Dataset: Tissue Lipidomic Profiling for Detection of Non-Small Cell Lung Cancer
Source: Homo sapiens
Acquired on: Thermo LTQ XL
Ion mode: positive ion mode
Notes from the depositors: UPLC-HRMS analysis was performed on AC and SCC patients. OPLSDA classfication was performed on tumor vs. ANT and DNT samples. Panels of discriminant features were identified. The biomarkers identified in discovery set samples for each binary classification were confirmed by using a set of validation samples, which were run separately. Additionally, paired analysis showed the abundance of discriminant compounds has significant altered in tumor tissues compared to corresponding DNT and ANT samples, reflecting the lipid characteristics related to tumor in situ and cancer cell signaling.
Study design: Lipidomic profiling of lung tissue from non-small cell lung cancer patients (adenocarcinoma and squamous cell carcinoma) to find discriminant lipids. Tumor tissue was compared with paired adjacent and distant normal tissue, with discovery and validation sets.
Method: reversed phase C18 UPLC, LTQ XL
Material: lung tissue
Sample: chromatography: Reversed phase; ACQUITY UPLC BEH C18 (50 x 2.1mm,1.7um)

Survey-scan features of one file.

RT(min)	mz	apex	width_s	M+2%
14.50	187.1257	6.3e3	38	-
14.50	798.6451	4.3e3	15	-
14.50	174.1118	2.2e3	24	-
14.50	60.4429	2.2e3	41	-
14.50	796.5466	1.9e3	11	-
14.52	62.8416	1.1e4	5	-
14.52	171.1505	6.7e3	15	-
14.52	494.5701	5.2e3	7	-
14.52	768.5483	5.0e3	13	-
14.52	644.5659	4.9e3	6	-
14.52	356.3186	3.8e3	14	-
14.54	746.5686	8.5e4	7	5
14.54	338.3454	9.0e3	19	-
14.54	587.5447	6.2e3	6	-
14.54	291.1988	3.0e3	19	-
14.54	180.1013	2.6e3	32	-
14.54	201.0078	2.1e3	17	-
14.55	598.5739	3.0e4	7	-
14.55	384.3401	1.0e4	15	-
14.55	754.5728	1.0e4	10	-
14.55	620.5637	6.5e3	8	-
14.55	204.1225	4.3e3	26	-
14.55	452.3819	3.9e3	67	-
14.55	329.2867	3.5e3	68	-
14.55	205.0878	3.5e3	12	-
14.55	1229.6133	3.5e3	7	-
14.55	180.0802	3.1e3	54	-
14.55	768.5578	3.0e3	8	-
14.55	228.1666	2.8e3	8	-
14.55	277.1279	2.6e3	19	-
14.57	568.5632	1.7e4	6	-
14.57	620.5550	1.2e4	8	-
14.57	668.6510	4.7e3	9	-
14.57	70.9349	3.9e3	13	-
14.57	100.0751	3.7e3	27	-
14.57	686.5759	2.9e3	10	-
14.57	569.5744	2.7e3	12	-
14.57	117.1018	2.7e3	15	-
14.57	780.6374	2.6e3	10	-
14.57	80.9472	1.7e3	7	-
14.59	840.6556	5.0e3	16	-
14.59	590.5444	4.9e3	6	-
14.59	219.1414	2.7e3	20	-
14.59	120.0439	2.4e3	18	-
14.59	218.2112	2.2e3	9	-
14.60	79.0206	5.5e4	68	-
14.60	254.0303	2.4e3	13	-
14.60	590.5544	2.3e3	8	-
14.60	372.2739	2.2e3	12	-
14.60	756.6297	2.2e3	5	-
14.60	236.1670	1.9e3	28	-
14.60	524.5506	1.8e3	9	-
14.62	759.2202	2.2e4	8	-
14.62	443.3973	3.6e3	8	-
14.62	669.6586	2.7e3	4	-
14.62	818.5864	2.7e3	8	-
14.62	331.3384	2.5e3	17	-
14.62	279.1669	2.5e3	8	-
14.64	758.2198	5.9e4	7	23
14.64	746.6025	2.6e4	9	-
14.64	662.5688	1.5e4	8	-
14.64	667.5225	6.1e3	8	-
14.64	618.5427	4.0e3	11	-
14.64	130.1592	3.6e3	8	-
14.64	116.1064	2.1e3	9	-
14.64	755.3508	1.8e3	11	-
14.65	100.1114	4.8e3	14	-
14.65	228.1976	2.6e3	18	-
14.65	429.4038	2.6e3	9	-
14.65	452.3888	1.9e3	10	-
14.67	772.6196	2.2e4	8	10
14.67	824.6588	8.2e3	3	-
14.67	199.1332	7.2e3	6	-
14.67	302.3042	6.4e3	20	-
14.67	388.3964	3.4e3	15	-
14.67	434.3220	3.4e3	20	-
14.67	153.1016	3.2e3	36	-
14.67	258.1725	2.9e3	23	-
14.67	841.6485	2.8e3	19	-
14.67	97.0754	2.8e3	14	-
14.67	189.1016	2.7e3	14	-
14.67	160.1803	2.6e3	23	-
14.67	693.5435	2.4e3	7	-
14.67	197.2875	2.3e3	10	-
14.67	216.1587	2.1e3	4	-
14.68	780.5891	4.4e4	8	16
14.68	59.0485	3.6e4	28	-
14.68	773.6211	1.2e4	7	-
14.68	274.2769	6.5e3	13	-
14.68	680.4867	6.3e3	14	-
14.68	802.5708	6.0e3	4	-
14.68	802.6294	4.0e3	7	-
14.68	176.0912	3.7e3	30	-
14.68	230.1745	3.6e3	9	-
14.68	360.3614	3.3e3	48	-
14.68	121.1148	2.4e3	14	-
14.68	339.3351	2.2e3	10	-
14.68	205.0763	1.8e3	13	-
14.68	246.1699	1.7e3	8	-
14.70	121.1276	3.5e3	8	-
14.70	209.1549	3.1e3	26	-
14.70	123.0939	2.0e3	6	-
14.72	407.3361	9.5e3	47	-
14.72	760.2264	5.1e3	7	-
14.72	338.3335	4.7e3	27	-
14.72	423.3055	2.0e3	10	-
14.73	866.6603	9.0e3	9	-
14.73	186.0453	4.5e3	7	-
14.73	414.2701	2.7e3	9	-
14.73	301.1441	2.4e3	8	-
14.73	646.5855	2.1e3	7	-
14.73	432.2420	1.8e3	6	-
14.75	748.6195	4.7e4	9	8
14.75	592.5057	8.0e3	14	-
14.75	79.9890	6.0e3	30	-
14.75	840.6428	5.7e3	9	-
14.75	146.0811	4.2e3	13	-
14.75	412.3823	2.4e3	26	-
14.75	144.0652	1.7e3	7	-
14.77	59.0597	8.3e4	5	-
14.77	152.0709	4.0e3	5	-
14.77	551.5079	2.8e3	9	-
14.77	495.5662	2.8e3	29	-
14.79	624.6259	3.3e4	9	9
14.79	587.5409	2.5e4	7	-
14.79	774.6351	1.8e4	10	14
14.79	625.6384	7.0e3	7	-
14.79	551.4997	5.9e3	9	-
14.79	607.4673	4.2e3	10	-
14.79	967.0576	3.6e3	8	-
14.79	72.0802	2.7e3	20	-
14.79	65.0184	2.3e3	12	-
14.79	241.7680	2.2e3	8	-
14.79	326.2715	2.2e3	9	-
14.79	1159.9989	2.1e3	4	-
14.79	226.1518	2.0e3	17	-
14.79	191.0268	1.9e3	8	-
14.80	197.2051	1.2e4	10	-
14.80	218.1405	6.8e3	9	-
14.80	338.3290	4.1e3	20	-
14.80	184.1710	3.8e3	32	-
14.80	850.6662	3.6e3	7	-
14.80	384.3278	2.8e3	17	-
14.80	197.2855	2.7e3	14	-
14.80	796.5544	2.1e3	9	-
14.80	195.1373	2.1e3	5	-
14.80	69.6363	1.8e3	16	-
14.82	680.4763	8.5e3	59	-
14.82	782.6032	6.9e3	7	-
14.82	158.9646	5.7e3	5	-
14.82	633.4818	4.4e3	10	-
14.82	384.3692	2.9e3	8	-
14.82	315.1217	2.7e3	47	-
14.82	188.1277	2.6e3	27	-
14.82	393.2902	2.5e3	28	-
14.82	218.2111	2.1e3	8	-
14.82	524.5498	1.9e3	10	-
14.82	122.0808	1.9e3	9	-
14.82	189.1017	1.9e3	11	-
14.83	617.5088	4.8e4	9	7
14.83	662.5700	3.8e4	7	10
14.83	688.5850	1.0e4	7	-
14.83	68.0627	8.7e3	5	-
14.83	121.1196	8.3e3	7	-
14.83	384.3354	6.4e3	28	-
14.83	339.3483	2.9e3	5	-
14.83	291.1990	2.5e3	28	-
14.83	90.0907	1.9e3	13	-
14.85	667.5249	1.0e4	8	-
14.85	704.5547	1.0e4	6	-
14.85	782.6134	4.3e3	8	-
14.85	326.2679	3.5e3	26	-
14.85	714.5990	3.1e3	11	-
14.85	693.5411	2.6e3	8	-
14.87	638.5698	4.1e4	12	12
14.87	730.5723	1.3e4	9	-
14.87	618.5216	1.1e4	8	-
14.87	644.5571	8.3e3	8	-
14.87	199.1401	8.1e3	14	-
14.87	494.5628	6.1e3	16	-
14.87	806.6006	3.9e3	10	-
14.87	644.5365	3.8e3	10	-
14.87	633.4916	3.1e3	8	-
14.87	192.1380	2.7e3	10	-
14.87	552.5772	2.7e3	6	-
14.87	315.7848	2.1e3	5	-
14.88	552.5680	8.6e3	7	-
14.88	801.6503	3.5e3	6	-
14.88	670.5761	2.8e3	6	-
14.88	408.3343	2.4e3	25	-
14.88	137.0452	1.7e3	9	-
14.90	197.1280	1.8e4	49	-
14.90	197.2077	1.1e4	6	-
14.90	644.5676	6.3e3	8	-
14.90	800.6584	4.9e3	13	-
14.90	578.5845	4.1e3	9	-
14.90	86.0957	3.2e3	49	-
14.90	194.1170	2.8e3	28	-
14.90	360.3132	2.0e3	13	-
14.92	643.5237	1.3e4	11	-
